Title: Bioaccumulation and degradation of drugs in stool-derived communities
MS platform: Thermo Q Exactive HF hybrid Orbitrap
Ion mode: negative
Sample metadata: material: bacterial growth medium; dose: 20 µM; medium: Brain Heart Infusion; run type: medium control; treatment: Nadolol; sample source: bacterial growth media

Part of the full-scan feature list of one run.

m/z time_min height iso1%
228.099 2.11 1.8e6 10
184.072 2.11 1.7e6 7
235.120 2.12 2.5e6 10
144.029 2.13 3.3e6 5
625.336 2.13 1.7e6 34
268.178 2.14 3.5e6 12
190.072 2.16 2.8e6 7
347.097 2.16 1.9e6 13
279.110 2.16 9.8e6 12
112.985 2.16 9.4e6 3
269.081 2.16 3.4e6 15
489.272 2.17 9.6e6 26
229.098 2.17 2.3e6 -
314.209 2.17 1.9e6 16
525.249 2.18 2.1e6 33
150.041 2.19 1.1e7 5
255.822 2.19 4.4e6 -
257.819 2.19 4.3e6 -
186.018 2.20 4.2e6 6
412.128 2.20 2.6e6 18
376.151 2.20 1.5e6 17
160.841 2.21 6.0e7 -
395.194 2.21 4.9e7 20
195.810 2.21 1.3e7 -
431.170 2.21 8.6e6 20
187.037 2.21 6.4e6 6
556.314 2.21 3.4e6 23
191.019 2.21 3.0e6 6
223.072 2.21 2.7e6 11
229.156 2.21 5.9e7 12
334.118 2.21 1.8e7 14
265.133 2.21 1.7e7 14
263.140 2.21 7.9e6 14
378.144 2.21 3.8e6 -
160.007 2.21 2.3e6 -
299.117 2.21 2.2e6 18
161.842 2.21 1.9e6 -
96.969 2.21 1.8e6 -
208.934 2.21 1.7e6 -
298.141 2.22 1.4e7 14
528.283 2.22 1.2e7 27
342.167 2.22 5.5e6 16
128.034 2.22 3.1e6 -
564.260 2.22 1.7e6 31
427.185 2.22 1.7e6 -
335.092 2.23 2.6e6 16
80.974 2.23 2.4e6 -
210.088 2.23 2.1e6 11
336.170 2.23 1.7e6 -
134.894 2.24 1.8e6 -
293.151 2.24 2.0e6 20
190.072 2.25 7.0e6 7
288.123 2.26 1.1e7 11
324.100 2.26 8.0e6 12
128.034 2.26 6.2e6 -
277.083 2.26 6.1e6 14
391.209 2.26 4.7e6 19
313.060 2.26 3.9e6 13
236.044 2.26 2.0e6 -
108.901 2.26 1.6e6 -
160.841 2.26 7.7e7 -
162.838 2.26 7.3e7 3
197.808 2.26 1.6e7 -
243.065 2.26 9.5e6 10
261.128 2.26 7.8e6 13
199.805 2.26 7.1e6 -
342.167 2.26 5.9e6 -
158.846 2.26 4.6e6 -
211.072 2.26 4.1e6 -
207.088 2.26 3.9e6 8
250.060 2.26 3.1e6 -
215.032 2.26 2.8e6 -
366.090 2.26 2.8e6 14
166.832 2.26 2.5e6 -
185.056 2.26 2.4e6 -
330.113 2.26 2.3e6 10
297.104 2.26 2.1e6 16
190.017 2.26 1.7e6 -
201.802 2.26 1.6e6 -
378.144 2.27 5.1e6 17
227.049 2.27 4.8e6 -
110.898 2.27 2.6e6 -
215.103 2.27 2.2e6 8
383.230 2.28 3.7e7 20
112.985 2.28 6.2e6 -
419.207 2.28 6.1e6 -
326.209 2.28 4.0e6 17
421.204 2.28 1.8e6 -
350.185 2.28 1.7e6 -
203.082 2.28 3.1e7 11
459.228 2.28 2.7e6 23
277.015 2.28 2.1e6 -
164.071 2.29 1.4e8 10
287.044 2.29 1.1e7 13
128.035 2.29 3.5e6 -
367.107 2.29 3.1e6 -
147.044 2.29 2.3e6 -
371.005 2.29 1.7e6 21
248.033 2.30 2.4e7 10
331.995 2.30 2.9e6 12
